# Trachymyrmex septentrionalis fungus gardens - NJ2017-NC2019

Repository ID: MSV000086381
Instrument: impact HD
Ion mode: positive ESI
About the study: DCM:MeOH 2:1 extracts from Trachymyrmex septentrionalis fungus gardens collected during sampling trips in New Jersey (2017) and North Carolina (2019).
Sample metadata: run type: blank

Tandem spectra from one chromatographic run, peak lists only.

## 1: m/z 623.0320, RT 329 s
269.924 4
287.937 4
289.932 6
290.915 4
291.927 4
331.944 11
333.940 4
351.951 9
353.948 4
373.958 4
393.964 24
413.971 14
415.966 13
455.983 18
457.978 7
475.990 22
477.986 40
478.986 4
540.004 100
541.006 11
558.015 31
623.032 97

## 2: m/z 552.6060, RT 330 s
282.311 4
296.320 63
297.323 14
300.315 6
324.352 3
534.595 10
535.595 3
550.633 3
552.607 100

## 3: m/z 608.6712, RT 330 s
296.323 21
300.314 4
352.388 11
353.390 6
356.379 7
590.659 9
591.679 4
605.422 55
606.427 29
608.672 100

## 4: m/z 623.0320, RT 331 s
125.967 4
269.923 5
287.936 4
289.932 7
331.945 11
351.950 10
353.946 4
393.964 22
395.961 4
413.971 14
415.966 13
455.982 17
457.979 7
475.990 19
477.986 37
540.005 97
541.007 9
558.015 33
623.032 100

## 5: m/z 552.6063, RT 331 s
268.280 2
282.303 5
296.320 53
297.324 6
300.315 4
534.597 10
535.599 3
550.628 4
552.607 100

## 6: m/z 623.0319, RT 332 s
287.935 4
289.930 7
290.915 4
291.928 4
331.944 13
333.940 4
351.951 8
353.946 6
373.957 5
393.964 23
413.971 13
415.966 14
455.982 19
457.978 8
475.990 23
477.985 38
540.004 100
541.007 10
558.014 31
559.021 4
623.032 100

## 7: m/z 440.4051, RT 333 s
102.063 4
283.252 85
284.257 17
300.281 18
340.311 100
341.315 34
440.405 47

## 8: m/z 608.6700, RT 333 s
296.321 23
297.325 5
324.355 4
352.387 18
353.393 7
354.387 3
356.385 4
590.656 7
591.668 4
605.420 3
608.669 100

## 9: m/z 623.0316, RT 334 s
269.924 4
289.932 5
291.927 5
311.938 4
329.947 4
331.944 10
333.939 4
351.952 7
353.948 4
393.964 20
395.960 4
413.971 13
415.968 11
455.982 17
457.978 6
475.990 21
477.985 34
478.984 4
540.004 88
541.006 10
558.016 30
623.032 100

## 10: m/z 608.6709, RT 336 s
153.111 3
296.320 19
297.321 3
300.321 3
324.361 3
352.388 14
353.390 5
590.658 5
591.657 3
605.428 2
608.668 100

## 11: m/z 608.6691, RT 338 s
296.321 27
297.326 5
300.310 5
352.386 17
353.385 8
467.373 3
468.375 3
590.663 7
591.665 4
606.660 3
608.672 100

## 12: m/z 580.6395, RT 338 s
125.070 4
268.284 9
282.304 7
296.322 15
297.322 4
324.353 21
325.363 7
352.386 6
562.629 8
578.654 19
580.638 100

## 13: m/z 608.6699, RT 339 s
296.320 18
297.324 8
300.315 3
352.385 19
353.389 6
356.383 2
590.656 7
591.669 4
608.670 100

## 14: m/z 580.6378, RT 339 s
268.291 5
296.322 18
324.353 11
328.345 4
352.388 6
562.623 10
578.657 14
580.639 100

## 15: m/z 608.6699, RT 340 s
282.301 3
296.318 19
297.324 6
300.316 3
352.387 21
353.387 6
356.386 4
393.346 2
590.657 10
591.661 4
608.670 100

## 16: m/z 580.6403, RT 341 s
268.284 11
296.319 24
297.324 4
324.353 16
325.357 4
328.348 4
352.383 8
562.628 8
578.664 13
580.637 100

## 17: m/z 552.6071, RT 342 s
240.254 1
268.286 2
282.305 2
296.320 63
297.324 15
298.327 3
300.314 4
534.596 10
535.594 4
536.600 1
550.623 4
552.607 100

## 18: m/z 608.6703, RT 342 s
128.928 2
296.320 16
297.323 3
300.318 4
324.354 2
352.389 20
353.387 6
356.388 2
590.660 7
591.667 2
608.671 100

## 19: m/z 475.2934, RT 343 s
251.032 100
252.034 11
307.099 84
308.103 22
309.102 7
363.163 74
364.167 19
419.230 5

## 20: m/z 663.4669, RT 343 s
136.037 5
184.058 3
663.468 100

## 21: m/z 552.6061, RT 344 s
268.284 2
282.302 3
296.320 55
297.322 12
300.315 7
324.353 1
534.595 6
535.601 4
550.628 3
552.606 100

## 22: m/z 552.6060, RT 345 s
133.063 2
184.054 1
268.287 1
282.304 2
296.320 48
297.324 13
300.316 6
324.354 1
534.597 7
535.602 3
550.625 4
552.606 100

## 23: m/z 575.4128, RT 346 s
296.314 3
324.354 4
562.630 3
575.412 100

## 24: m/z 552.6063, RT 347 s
268.285 1
296.321 60
297.324 15
298.326 2
300.314 4
301.322 2
324.356 3
534.595 9
535.601 5
536.610 2
550.626 2
552.607 100

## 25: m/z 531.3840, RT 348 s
147.093 5
283.250 5
531.385 100

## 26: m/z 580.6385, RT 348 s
268.285 5
269.292 4
296.322 15
300.313 2
324.350 14
325.357 4
328.352 4
352.384 7
562.621 6
563.635 3
578.660 14
580.639 100

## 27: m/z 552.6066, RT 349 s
282.302 2
296.320 65
297.324 16
300.315 9
534.592 7
535.596 5
549.374 2
550.624 3
552.607 100

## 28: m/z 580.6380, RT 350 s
184.050 3
268.287 13
269.294 3
296.318 26
297.323 3
300.317 6
324.352 18
325.355 4
328.347 3
352.385 8
562.625 8
578.657 21
580.638 100

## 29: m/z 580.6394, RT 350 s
184.054 2
268.286 8
269.301 2
296.322 21
297.326 4
300.316 4
324.355 15
325.351 3
352.386 4
519.252 2
562.629 11
578.659 13
580.639 100

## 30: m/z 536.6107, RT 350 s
256.246 5
284.327 5
296.326 3
329.083 4
363.164 5
497.280 3
536.610 100

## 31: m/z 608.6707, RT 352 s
184.052 2
200.934 1
282.305 1
296.320 23
297.323 6
298.326 1
300.314 2
324.352 3
338.372 2
352.385 21
353.387 7
356.384 2
590.659 7
591.662 3
592.661 2
606.660 2
608.670 100

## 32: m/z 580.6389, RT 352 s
268.287 11
296.322 23
297.326 7
324.353 20
325.352 6
328.356 4
352.387 4
353.384 3
520.262 2
562.627 8
563.626 3
578.656 12
580.639 100

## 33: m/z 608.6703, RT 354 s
282.306 1
296.319 27
297.323 6
300.314 4
301.326 1
324.354 1
338.371 2
352.385 20
353.389 4
356.388 2
590.658 7
591.663 3
592.658 1
606.689 1
608.670 100

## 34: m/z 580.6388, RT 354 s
109.073 2
268.289 8
269.287 2
296.321 17
297.324 4
324.355 14
325.355 3
328.350 3
352.385 7
562.631 7
563.636 4
578.658 14
580.639 100

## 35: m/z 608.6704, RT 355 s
85.072 1
184.054 2
282.304 2
296.320 20
297.321 6
300.315 3
301.324 1
324.350 2
338.371 1
352.386 18
353.391 5
356.380 2
393.351 1
590.658 5
591.664 4
592.664 1
606.650 1
608.670 100

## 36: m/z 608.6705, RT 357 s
282.304 2
296.319 20
297.324 4
298.324 1
300.315 3
324.352 1
338.365 1
352.386 21
353.388 8
354.391 2
356.374 2
357.390 1
590.661 6
591.665 4
592.675 1
606.656 1
608.671 100

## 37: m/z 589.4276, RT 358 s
284.323 3
558.018 4
589.427 100

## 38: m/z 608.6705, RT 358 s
184.053 1
282.299 1
296.320 22
297.324 5
300.314 3
301.314 1
324.355 2
325.358 1
338.370 1
352.385 20
353.389 6
354.401 1
356.382 3
590.661 4
591.664 3
606.647 1
608.670 100

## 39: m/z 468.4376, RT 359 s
81.040 3
85.036 3
102.064 6
311.284 53
312.288 17
328.310 19
329.317 6
330.320 3
353.260 5
368.344 100
369.347 32
370.351 5
468.437 50

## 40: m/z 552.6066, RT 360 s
268.288 2
282.303 2
296.320 60
297.324 13
298.329 2
300.316 6
301.317 2
324.353 2
534.597 9
535.598 4
550.630 3
552.606 100

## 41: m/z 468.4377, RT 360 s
81.037 3
84.053 3
85.034 3
102.063 12
311.284 76
312.288 25
313.292 3
328.310 16
329.311 3
368.344 100
369.349 35
468.437 69

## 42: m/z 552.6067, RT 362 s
268.288 1
282.305 3
296.320 62
297.323 16
298.327 1
300.316 8
324.353 1
534.596 9
535.596 5
550.625 4
552.606 100

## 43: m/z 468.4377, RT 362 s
84.049 4
85.034 4
95.056 5
102.063 13
123.089 5
212.222 3
311.284 74
312.291 18
313.287 3
328.312 14
329.311 6
368.346 100
369.347 34
370.351 4
412.372 5
450.421 3
468.436 51

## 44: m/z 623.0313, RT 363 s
269.923 5
289.931 6
331.943 11
333.940 4
351.951 6
353.948 5
373.956 4
393.964 16
395.960 4
413.972 12
415.966 13
455.983 17
457.979 6
475.989 20
477.985 31
540.004 90
541.006 8
558.015 28
623.032 100

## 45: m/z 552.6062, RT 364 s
268.287 1
282.304 3
296.320 52
297.322 11
300.314 5
301.319 1
324.349 2
534.594 8
535.601 4
550.627 4
552.607 100

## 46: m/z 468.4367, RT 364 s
81.039 5
102.063 16
123.092 6
128.083 5
184.148 5
311.283 78
312.287 20
313.292 5
328.312 21
329.316 5
368.345 100
369.346 34
468.437 48

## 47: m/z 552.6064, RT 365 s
282.304 3
296.320 63
297.323 14
300.316 8
324.358 2
534.595 8
535.598 4
550.626 4
552.606 100

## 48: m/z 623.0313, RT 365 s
289.931 5
291.925 4
329.948 4
331.943 9
351.953 9
353.946 5
373.956 4
393.965 20
413.972 13
415.966 15
455.983 18
457.980 6
475.989 23
477.986 35
540.004 93
541.005 11
558.014 32
623.031 100

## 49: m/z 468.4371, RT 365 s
95.057 4
102.063 18
311.285 62
312.288 18
313.297 4
328.314 13
329.315 4
368.345 100
369.350 26
468.440 46

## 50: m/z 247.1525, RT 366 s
107.031 10
124.062 100
148.063 21
165.092 17
189.095 5

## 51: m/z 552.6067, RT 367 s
282.303 3
296.320 60
297.324 12
300.314 6
301.319 2
324.352 1
534.595 8
535.601 4
550.625 4
552.606 100

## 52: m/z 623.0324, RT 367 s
289.931 6
331.944 10
351.951 7
353.950 5
373.957 5
393.963 20
413.969 15
415.966 14
455.983 17
457.978 6
475.991 19
477.985 34
478.981 5
540.004 93
541.005 9
558.016 27
623.032 100

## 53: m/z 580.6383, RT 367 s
268.288 8
269.290 2
296.321 14
297.324 4
298.324 1
300.314 1
310.337 1
324.353 16
325.355 4
328.347 2
329.350 1
338.368 1
352.387 6
353.389 2
356.383 1
357.384 1
562.630 5
563.625 4
578.561 1
578.657 13
580.639 100

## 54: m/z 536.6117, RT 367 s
251.115 1
256.252 1
283.249 1
284.318 3
296.318 1
297.329 1
520.573 1
536.611 100

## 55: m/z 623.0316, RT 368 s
269.923 4
289.931 7
290.917 4
291.925 4
329.949 4
331.944 13
333.940 4
351.952 9
353.947 6
373.954 5
393.964 21
413.970 14
415.966 12
455.983 17
457.979 6
475.989 21
477.986 39
478.983 4
540.004 99
541.006 11
558.015 33
623.032 100

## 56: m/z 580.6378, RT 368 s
268.287 9
269.291 3
282.306 1
296.321 21
297.323 4
300.318 1
310.323 1
324.352 16
325.353 4
328.351 1
352.386 5
353.390 2
356.381 1
558.013 1
562.628 8
563.629 3
578.657 13
580.638 100

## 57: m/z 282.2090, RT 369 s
106.036 2
134.072 82
135.076 9
170.076 2
210.110 8
211.118 15
282.209 100

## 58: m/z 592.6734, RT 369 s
340.389 1
352.381 1
533.256 5
534.259 1
590.649 2
592.674 100

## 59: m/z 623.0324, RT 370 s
125.966 5
289.931 8
290.916 5
291.927 4
329.947 5
331.945 13
333.940 5
351.951 6
373.958 4
393.963 22
413.972 14
415.967 14
455.983 18
457.977 6
475.990 21
477.986 32
478.978 4
540.004 95
541.007 9
558.016 31
559.021 5
623.032 100

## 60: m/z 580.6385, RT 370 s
268.286 6
269.292 1
282.305 2
296.319 13
297.322 3
300.315 1
310.331 1
324.353 20
325.356 4
326.363 1
328.348 2
338.369 1
352.384 6
353.388 2
356.379 1
562.630 5
563.632 2
578.660 15
580.637 100

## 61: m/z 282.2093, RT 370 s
134.072 73
135.077 6
170.076 2
210.110 5
211.118 11
212.120 2
282.210 100

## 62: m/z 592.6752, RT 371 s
282.305 1
284.321 1
338.366 1
340.399 1
460.227 1
461.224 1
505.219 1
533.251 5
534.258 2
564.232 1
592.675 100

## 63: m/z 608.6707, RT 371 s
282.302 1
296.320 19
297.325 5
298.327 1
300.313 2
301.319 1
324.352 1
338.370 1
352.385 20
353.387 5
354.394 1
356.380 2
357.391 1
590.658 7
591.664 4
592.668 1
606.654 1
608.671 100
